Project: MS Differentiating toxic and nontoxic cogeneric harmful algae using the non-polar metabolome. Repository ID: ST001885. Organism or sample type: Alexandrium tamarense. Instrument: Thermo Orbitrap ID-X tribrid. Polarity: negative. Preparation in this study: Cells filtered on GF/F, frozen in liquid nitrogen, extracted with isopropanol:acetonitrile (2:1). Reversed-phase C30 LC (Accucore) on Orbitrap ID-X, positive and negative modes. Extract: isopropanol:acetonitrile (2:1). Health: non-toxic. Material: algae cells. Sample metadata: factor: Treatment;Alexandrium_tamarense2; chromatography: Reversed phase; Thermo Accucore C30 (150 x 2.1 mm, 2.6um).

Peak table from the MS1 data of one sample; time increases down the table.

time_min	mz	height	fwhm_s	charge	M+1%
0.05	336.859	3.2e5	4	-	-
0.11	225.897	1.0e5	7	-	-
0.12	215.869	2.2e5	8	-	-
0.12	219.846	1.1e5	21	-	-
0.13	205.840	1.9e5	14	-	-
0.13	207.837	1.7e5	14	-	-
0.13	217.866	1.2e5	11	-	-
0.16	197.808	1.6e5	13	-	-
0.16	195.811	1.1e5	13	-	-
0.61	173.926	1.5e5	34	-	-
0.66	158.975	1.5e5	34	-	-
0.66	212.911	1.2e5	12	-	-
0.68	339.916	3.7e5	2	-	-
0.68	341.913	3.3e5	2	-	-
0.68	219.846	3.0e5	2	-	-
0.68	299.866	2.2e5	2	-	-
0.68	163.897	2.0e5	14	-	-
0.68	221.843	2.0e5	2	-	-
0.69	198.808	4.5e5	2	-	-
0.69	165.837	4.2e5	3	-	-
0.69	157.863	4.1e5	2	-	-
0.69	196.812	3.3e5	2	-	-
0.69	209.834	3.0e5	2	-	-
0.69	170.833	2.9e5	6	-	-
0.69	275.825	2.8e5	3	-	-
0.69	259.817	2.6e5	2	-	-
0.69	154.869	2.6e5	2	-	-
0.69	231.885	2.5e5	2	-	-
0.69	273.828	2.5e5	2	-	-
0.69	172.842	2.4e5	2	-	-
0.69	174.840	2.2e5	3	-	-
0.69	168.836	1.7e5	4	-	-
0.69	297.869	1.7e5	3	-	-
0.69	243.756	1.5e5	2	-	-
0.69	203.799	1.4e5	2	-	-
0.69	172.830	1.4e5	39	-	-
0.69	159.860	1.0e5	3	-	-
0.70	158.847	2.8e5	3	-	-
0.70	320.888	2.4e5	3	-	-
0.70	166.833	1.9e5	3	-	-
0.71	330.917	5.2e5	2	-	-
0.71	166.026	1.7e5	7	-	-
0.71	168.038	1.5e5	9	-	-
0.72	310.070	4.9e5	8	-	-
0.72	258.062	4.2e5	8	-	-
0.72	206.908	3.7e5	7	-	-
0.73	218.934	5.8e5	6	1	11
0.73	216.981	3.1e5	8	-	-
0.73	273.963	2.9e5	9	-	-
0.73	342.943	1.8e5	6	-	-
0.73	316.891	1.4e5	4	-	-
0.73	212.006	1.4e5	10	-	-
0.73	286.922	1.2e5	5	-	-
0.74	713.474	6.1e5	9	1	42
0.74	475.159	4.0e5	6	1	32
0.74	379.908	3.9e5	6	1	18
0.74	434.869	3.0e5	5	-	-
0.74	436.867	2.9e5	5	1	30
0.74	284.925	2.5e5	6	-	-
0.74	360.847	2.0e5	5	-	-
0.74	471.835	1.9e5	3	-	-
0.74	326.065	1.6e5	8	-	-
0.74	150.947	1.6e5	6	-	-
0.74	939.642	1.6e5	8	1	55
0.74	494.886	1.6e5	4	-	-
0.74	326.920	1.6e5	5	-	-
0.74	238.835	1.5e5	5	-	-
0.74	328.917	1.5e5	6	-	-
0.74	271.889	1.3e5	6	-	-
0.74	318.889	1.3e5	5	-	-
0.74	264.868	1.3e5	4	-	-
0.74	464.799	1.2e5	4	-	-
0.74	288.820	1.2e5	5	-	-
0.74	448.893	1.1e5	6	-	-
0.74	265.039	1.1e5	8	-	-
0.74	274.961	1.1e5	8	-	-
0.74	300.831	1.0e5	4	-	-
0.74	584.813	1.0e5	5	-	-
0.75	232.844	6.5e5	4	1	26
0.75	266.925	6.5e5	7	1	14
0.75	279.921	4.8e5	6	1	26
0.75	312.857	4.2e5	6	1	29
0.75	472.831	3.8e5	5	1	43
0.75	222.969	3.2e5	6	-	-
0.75	294.039	2.9e5	8	-	-
0.75	356.852	2.4e5	6	-	-
0.75	388.876	2.0e5	6	1	34
0.75	408.934	1.9e5	6	1	44
0.75	294.953	1.9e5	6	-	-
0.75	586.810	1.8e5	5	-	-
0.75	312.067	1.8e5	8	-	-
0.75	512.886	1.7e5	4	1	24
0.75	550.848	1.7e5	3	1	37
0.75	269.892	1.6e5	6	-	-
0.75	298.849	1.6e5	5	-	-
0.75	214.937	1.5e5	6	-	-
0.75	378.847	1.5e5	4	-	-
0.75	400.902	1.5e5	6	-	-
0.75	403.089	1.5e5	6	-	-
0.75	152.973	1.4e5	4	-	-
0.75	290.957	1.4e5	4	-	-
0.75	163.002	1.4e5	7	-	-
0.75	224.812	1.3e5	4	-	-
0.75	268.041	1.2e5	8	-	-
0.75	456.925	1.1e5	7	-	-
0.75	346.824	1.1e5	4	-	-
0.75	492.829	1.1e5	3	-	-
0.75	426.838	1.1e5	5	-	-
0.75	475.829	1.1e5	4	3	117
0.75	455.928	1.1e5	6	-	-
0.75	302.828	1.1e5	4	-	-
0.75	447.896	1.1e5	6	-	-
0.75	222.815	1.1e5	3	-	-
0.76	320.889	6.4e5	6	1	26
0.76	215.033	5.4e5	7	-	-
0.76	480.863	5.2e5	5	1	44
0.76	340.946	4.8e5	7	1	29
0.76	490.892	4.8e5	7	1	48
0.76	310.860	3.8e5	6	1	27
0.76	380.905	3.4e5	7	1	24
0.76	257.897	3.4e5	5	-	-
0.76	358.850	3.1e5	6	-	-
0.76	398.905	2.9e5	6	-	-
0.76	470.834	2.8e5	5	-	-
0.76	484.857	2.4e5	5	1	42
0.76	182.930	1.9e5	6	-	-
0.76	217.938	1.9e5	6	-	-
0.76	380.844	1.9e5	4	-	-
0.76	501.921	1.8e5	9	-	-
0.76	502.857	1.8e5	4	-	-
0.76	504.855	1.7e5	5	-	-
0.76	462.802	1.5e5	4	-	-
0.76	357.853	1.5e5	3	-	-
0.76	274.896	1.5e5	6	-	-
0.76	289.949	1.4e5	6	-	-
0.76	359.850	1.4e5	5	-	-
0.76	587.811	1.3e5	4	-	-
0.76	494.826	1.3e5	4	-	-
0.76	594.842	1.2e5	5	-	-
0.76	224.966	1.2e5	5	-	-
0.76	296.851	1.1e5	4	-	-
0.76	290.817	1.1e5	4	-	-
0.76	540.819	1.0e5	5	1	41
0.76	164.986	1.0e5	6	-	-
0.76	224.907	1.0e5	5	-	-
0.76	548.851	1.0e5	4	-	-
0.77	155.911	6.5e5	7	1	15
0.77	444.898	5.1e5	6	1	37
0.77	248.865	3.7e5	6	1	23
0.77	217.030	2.3e5	6	-	-
0.77	212.940	2.1e5	5	-	-
0.77	558.878	1.8e5	5	-	-
0.77	324.883	1.8e5	6	-	-
0.77	516.084	1.8e5	7	-	-
0.77	449.082	1.5e5	6	-	-
0.77	474.036	1.4e5	7	-	-
0.77	596.839	1.4e5	5	1	57
0.77	560.875	1.3e5	6	1	50
0.77	266.865	1.3e5	4	-	-
0.77	212.057	1.3e5	11	-	-
0.77	348.821	1.3e5	5	-	-
0.77	325.107	1.2e5	6	-	-
0.77	588.808	1.2e5	4	-	-
0.77	276.893	1.2e5	5	-	-
0.77	233.928	1.1e5	6	-	-
0.77	182.870	1.0e5	5	-	-
0.77	152.944	1.0e5	6	-	-
0.77	226.904	1.0e5	3	-	-
0.78	243.099	4.0e5	8	-	-
0.78	454.927	2.8e5	8	-	-
0.78	208.906	2.5e5	6	-	-
0.78	165.940	1.8e5	6	-	-
0.78	228.964	1.3e5	6	-	-
0.78	311.074	1.2e5	7	-	-
0.78	283.130	5.7e5	11	-	-
0.78	232.998	2.8e5	7	-	-
0.78	213.964	2.5e5	9	-	-
0.78	336.949	1.1e5	6	-	-
0.79	266.044	4.3e5	8	-	-
0.79	321.038	3.3e5	6	-	-
0.79	226.997	2.2e5	6	-	-
0.79	207.007	2.0e5	7	-	-
0.79	413.106	1.5e5	8	-	-
0.79	372.055	1.0e5	7	-	-
0.80	296.078	5.0e5	4	-	-
0.80	500.920	3.6e5	9	-	-
0.80	264.052	2.5e5	5	-	-
0.80	208.986	2.4e5	8	-	-
0.80	502.918	2.1e5	8	1	42
0.80	237.044	1.7e5	7	-	-
0.80	399.054	1.5e5	4	-	-
0.80	216.049	1.3e5	7	-	-
0.80	196.011	1.3e5	6	-	-
0.80	167.002	1.2e5	9	-	-
0.80	297.870	1.2e5	4	-	-
0.80	390.934	1.2e5	7	-	-
0.81	365.137	5.4e5	4	-	-
0.81	261.138	5.2e5	5	-	-
0.81	379.116	4.7e5	6	-	-
0.81	269.044	4.1e5	4	-	-
0.81	371.096	3.9e5	6	-	-
0.81	321.111	3.3e5	4	-	-
0.81	365.101	2.4e5	3	-	-
0.81	337.106	2.2e5	7	-	-
0.81	323.090	2.2e5	6	-	-
0.81	361.106	2.0e5	5	-	-
0.81	295.119	2.0e5	13	-	-
0.81	331.095	2.0e5	8	-	-
0.81	409.127	1.8e5	3	-	-
0.81	335.090	1.7e5	5	-	-
0.81	305.080	1.6e5	5	-	-
0.81	280.047	1.6e5	4	-	-
0.81	263.135	1.5e5	5	-	-
0.81	344.059	1.4e5	7	-	-
0.81	407.112	1.4e5	5	-	-
0.81	407.129	1.4e5	8	-	-
0.81	309.111	1.4e5	6	-	-
0.81	403.117	1.3e5	6	-	-
0.81	323.127	1.2e5	4	-	-
0.81	271.041	1.2e5	4	-	-
0.81	276.954	1.1e5	8	-	-
0.81	465.154	1.1e5	4	-	-
0.81	279.101	1.1e5	3	-	-
0.82	407.148	5.7e5	6	-	-
0.82	363.121	5.4e5	4	1	27
0.82	349.142	4.7e5	5	-	-
0.82	393.132	3.6e5	6	-	-
0.82	349.106	3.5e5	4	-	-
0.82	335.127	3.5e5	6	-	-
0.82	435.179	3.4e5	7	-	-
0.82	379.153	3.3e5	6	-	-
0.82	423.143	3.3e5	6	-	-
0.82	385.111	3.1e5	6	-	-
0.82	409.164	2.9e5	6	-	-
0.82	279.064	2.9e5	4	-	-
0.82	341.124	2.7e5	7	-	-
0.82	309.093	2.7e5	4	-	-
0.82	435.143	2.7e5	5	-	-
0.82	449.159	2.6e5	4	-	-
0.82	391.116	2.5e5	4	-	-
0.82	239.093	2.4e5	8	-	-
0.82	361.142	2.4e5	4	-	-
0.82	333.111	2.2e5	6	-	-
0.82	409.145	2.1e5	3	-	-
0.82	489.304	2.1e5	7	-	-
0.82	347.126	2.0e5	6	-	-
0.82	489.190	1.9e5	7	-	-
0.82	371.126	1.9e5	8	-	-
0.82	327.120	1.8e5	13	-	-
0.82	417.132	1.8e5	8	-	-
0.82	421.127	1.7e5	6	-	-
0.82	351.139	1.7e5	3	-	-
0.82	395.148	1.7e5	3	-	-
0.82	401.137	1.6e5	9	-	-
0.82	443.154	1.6e5	6	-	-
0.82	381.113	1.5e5	6	-	-
0.82	451.138	1.5e5	4	-	-
0.82	367.116	1.5e5	6	-	-
0.82	347.090	1.4e5	3	-	-
0.82	395.166	1.4e5	5	-	-
0.82	499.180	1.4e5	3	-	-
0.82	447.143	1.4e5	6	-	-
0.82	479.170	1.4e5	4	-	-
0.82	381.155	1.4e5	11	-	-
0.82	187.083	1.3e5	7	-	-
0.82	279.124	1.3e5	11	-	-
0.82	507.201	1.3e5	7	-	-
0.82	331.009	1.3e5	3	-	-
0.82	337.124	1.3e5	3	-	-
0.82	393.150	1.2e5	3	-	-
0.82	425.159	1.2e5	7	-	-
0.82	359.126	1.2e5	3	-	-
0.82	291.101	1.2e5	3	-	-
0.82	220.098	1.2e5	3	-	-
0.82	361.038	1.1e5	3	-	-
0.82	385.142	1.0e5	2	-	-
0.82	354.096	1.0e5	9	-	-
0.82	411.161	1.0e5	3	-	-
0.83	421.164	5.2e5	7	1	18
0.83	393.168	4.9e5	6	-	-
0.83	205.840	4.7e5	7	-	-
0.83	419.148	4.0e5	4	1	28
0.83	377.137	3.9e5	4	-	-
0.83	391.153	3.2e5	6	-	-
0.83	407.184	3.0e5	6	-	-
0.83	441.138	2.9e5	7	-	-
0.83	429.138	2.5e5	6	-	-
0.83	375.121	2.3e5	6	-	-
0.83	477.190	2.3e5	7	-	-
0.83	451.211	1.8e5	8	-	-
0.83	445.164	1.8e5	6	-	-
0.83	353.137	1.8e5	5	-	-
0.83	313.129	1.7e5	8	-	-
0.83	535.152	1.7e5	8	-	-
0.83	461.159	1.6e5	7	-	-
0.83	295.095	1.5e5	4	-	-
0.83	501.160	1.5e5	4	-	-
0.83	381.132	1.5e5	9	-	-
0.83	505.186	1.5e5	5	-	-
0.83	439.122	1.3e5	5	-	-
0.83	507.157	1.3e5	8	-	-
0.83	235.098	1.3e5	9	-	-
0.83	345.111	1.2e5	4	-	-
0.83	363.035	1.2e5	3	-	-
0.83	355.072	1.2e5	2	-	-
0.83	287.114	1.2e5	6	-	-
0.83	347.150	1.2e5	9	-	-
0.83	417.169	1.1e5	7	-	-
0.83	278.908	1.1e5	5	-	-
0.83	469.133	1.1e5	3	-	-
0.83	281.062	1.1e5	3	-	-
0.83	433.127	1.0e5	5	-	-
0.84	297.134	4.1e5	7	-	-
0.84	173.030	3.6e5	13	-	-
0.84	433.164	3.2e5	4	-	-
0.84	437.159	2.6e5	8	-	-
0.84	485.165	2.4e5	6	-	-
0.84	497.335	2.4e5	8	-	-
0.84	463.175	2.3e5	6	-	-
0.84	451.174	2.0e5	5	-	-
0.84	377.173	2.0e5	3	-	-
0.84	455.154	2.0e5	6	-	-
0.84	488.310	2.0e5	8	-	-
0.84	479.206	1.9e5	6	-	-
0.84	437.195	1.9e5	6	-	-
0.84	209.834	1.8e5	6	-	-
0.84	497.165	1.7e5	6	-	-
0.84	471.149	1.7e5	7	-	-
0.84	387.158	1.7e5	8	-	-
0.84	339.153	1.6e5	6	-	-
0.84	347.059	1.6e5	6	-	-
0.84	473.195	1.5e5	7	-	-
0.84	375.158	1.4e5	4	-	-
0.84	429.169	1.4e5	6	-	-
0.84	461.195	1.4e5	9	-	-
0.84	283.155	1.4e5	9	-	-
0.84	475.175	1.4e5	7	-	-
0.84	481.170	1.4e5	5	-	-
0.84	365.160	1.3e5	9	-	-
0.84	377.101	1.3e5	4	-	-
0.84	471.180	1.3e5	10	-	-
0.84	339.077	1.3e5	4	-	-
0.84	409.100	1.3e5	7	-	-
0.84	483.180	1.3e5	4	-	-
0.84	339.144	1.2e5	11	-	-
0.84	520.151	1.2e5	6	-	-
0.84	315.145	1.2e5	7	-	-
0.84	167.834	1.2e5	8	-	-
0.84	443.193	1.1e5	11	-	-
0.84	467.206	1.1e5	6	-	-
0.84	493.222	1.1e5	6	-	-
0.84	275.824	1.1e5	5	-	-
0.84	407.166	1.1e5	4	-	-
0.84	415.122	1.1e5	3	-	-
0.84	155.071	1.1e5	4	-	-
0.84	205.087	1.0e5	8	-	-
0.84	527.176	1.0e5	6	-	-
0.84	308.099	1.0e5	5	-	-
0.85	207.837	4.9e5	7	-	-
0.85	679.375	3.3e5	7	-	-
0.85	403.153	3.1e5	7	-	-
0.85	499.180	2.5e5	3	-	-
0.85	239.761	2.1e5	5	-	-
0.85	327.145	2.0e5	8	-	-
0.85	311.114	1.9e5	7	-	-
0.85	363.158	1.9e5	7	-	-
0.85	447.180	1.8e5	9	-	-
0.85	519.201	1.7e5	7	-	-
0.85	373.142	1.7e5	8	-	-
0.85	343.131	1.6e5	6	-	-
0.85	243.756	1.6e5	6	-	-
0.85	491.206	1.6e5	8	-	-
0.85	415.197	1.6e5	7	-	-
0.85	517.186	1.5e5	9	-	-
0.85	503.206	1.5e5	7	-	-
0.85	329.160	1.5e5	7	-	-
0.85	241.108	1.4e5	8	-	-
0.85	547.233	1.4e5	6	-	-
0.85	373.187	1.4e5	10	-	-
0.85	323.150	1.3e5	12	-	-
0.85	241.758	1.3e5	7	-	-
0.85	291.124	1.2e5	8	-	-
0.85	301.085	1.1e5	5	-	-
0.85	369.087	1.1e5	3	-	-
0.85	241.759	1.1e5	3	-	-
0.86	483.149	5.3e5	5	-	-
0.86	389.137	4.8e5	8	1	27
0.86	359.150	3.3e5	8	-	-
0.86	449.195	3.2e5	7	-	-
0.86	509.165	3.1e5	5	-	-
0.86	223.098	1.7e5	8	-	-
0.86	427.122	1.7e5	6	-	-
0.86	305.030	1.7e5	6	-	-
0.86	463.211	1.7e5	9	-	-
0.86	203.799	1.6e5	6	-	-
0.86	345.155	1.6e5	7	-	-
0.86	419.184	1.6e5	7	-	-
0.86	507.238	1.5e5	4	-	-
0.86	413.182	1.5e5	10	-	-
0.86	226.979	1.5e5	6	-	-
